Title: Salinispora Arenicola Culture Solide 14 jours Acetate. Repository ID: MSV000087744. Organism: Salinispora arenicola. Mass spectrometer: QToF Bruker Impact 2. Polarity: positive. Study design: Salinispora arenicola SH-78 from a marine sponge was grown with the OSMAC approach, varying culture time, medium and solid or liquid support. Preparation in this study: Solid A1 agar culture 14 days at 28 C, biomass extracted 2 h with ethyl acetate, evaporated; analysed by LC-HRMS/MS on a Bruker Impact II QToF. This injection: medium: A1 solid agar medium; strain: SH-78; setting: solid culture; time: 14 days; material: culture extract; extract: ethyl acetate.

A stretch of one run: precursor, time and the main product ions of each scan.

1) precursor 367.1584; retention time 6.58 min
m/z 98.9841  100, 101.0960  78, 199.0730  75, 169.0861  56, 83.0855  55, 151.0758  28, 55.0544  13, 123.0811  12, 95.0488  12, 116.9944  8, 95.0859  7, 200.0761  7, 114.0919  7, 226.1421  6.

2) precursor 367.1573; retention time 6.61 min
m/z 98.9842  100, 101.0960  95, 199.0741  90, 169.0866  52, 83.0855  51, 114.0923  33, 151.0757  26, 95.0863  23, 163.1129  18, 109.0647  17, 87.0444  17, 95.0487  11, 123.0793  10, 116.9962  10.

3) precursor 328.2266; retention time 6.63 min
m/z 114.0917  100, 96.0810  47, 69.0698  24, 55.0542  15, 212.1284  10, 115.0951  7, 310.2018  7, 194.1180  5, 97.0845  3.

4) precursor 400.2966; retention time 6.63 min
m/z 103.0755  100, 147.1018  92, 89.0597  71, 45.0338  55, 383.2635  40, 161.1173  37, 59.0494  36, 133.0872  29, 205.1449  25, 191.1284  21, 253.1372  21, 117.0913  18, 148.1038  16, 311.1765  14.

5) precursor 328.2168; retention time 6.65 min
m/z 114.0916  100, 96.0809  48, 69.0697  26, 55.0541  16, 212.1285  9, 310.2010  7, 115.0949  7, 194.1178  4.

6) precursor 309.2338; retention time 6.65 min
m/z 59.0491  100, 117.0913  41, 212.1268  15, 57.0333  9, 307.1541  7, 96.0809  6, 118.0953  5, 100.0755  5, 130.0649  5, 167.1158  4, 273.0776  4, 77.0603  4, 185.0737  4, 233.1290  4.

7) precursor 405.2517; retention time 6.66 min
m/z 405.2481  100, 250.0859  15, 251.0937  13, 114.0910  4, 222.0907  4, 403.2305  3, 252.0940  2, 194.1152  2, 300.1545  2, 281.1106  2, 382.7570  2, 240.1902  2, 300.1867  2, 201.1183  2.

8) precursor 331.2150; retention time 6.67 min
m/z 114.0914  100, 329.2147  83, 115.0948  59, 96.0809  37, 97.0839  17, 69.0697  10, 311.2031  7, 116.0970  6, 213.1315  6, 55.0542  5, 212.1275  5, 70.0730  3.

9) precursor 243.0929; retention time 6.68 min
m/z 172.0867  100, 216.0770  67, 170.0715  59, 198.0662  50, 145.0759  46, 103.0547  28, 130.0653  28, 118.0654  21, 157.0635  13, 200.0834  11, 173.0902  9, 217.0797  8, 171.0732  8, 120.0809  7.

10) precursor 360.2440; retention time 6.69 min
m/z 114.0913  100, 96.0805  26, 244.1555  21, 226.1433  17, 224.0918  12, 242.1023  12, 115.0950  10, 136.0748  5, 245.1571  3, 198.1117  3, 212.1286  3, 218.1206  3, 154.0870  3.

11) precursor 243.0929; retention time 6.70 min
m/z 172.0866  100, 216.0770  82, 198.0660  59, 170.0709  57, 145.0758  45, 103.0543  38, 130.0650  34, 118.0651  15, 200.0812  15, 157.0620  13, 116.0491  9, 217.0810  8, 91.0546  8, 218.0930  7.

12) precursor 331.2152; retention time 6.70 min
m/z 114.0908  100, 115.0944  57, 329.2137  56, 96.0808  27, 97.0840  16, 212.1277  8, 55.0539  8, 311.2031  8, 329.1905  8, 213.1300  8, 69.0697  6, 116.0951  5, 98.9833  5, 311.2184  5.
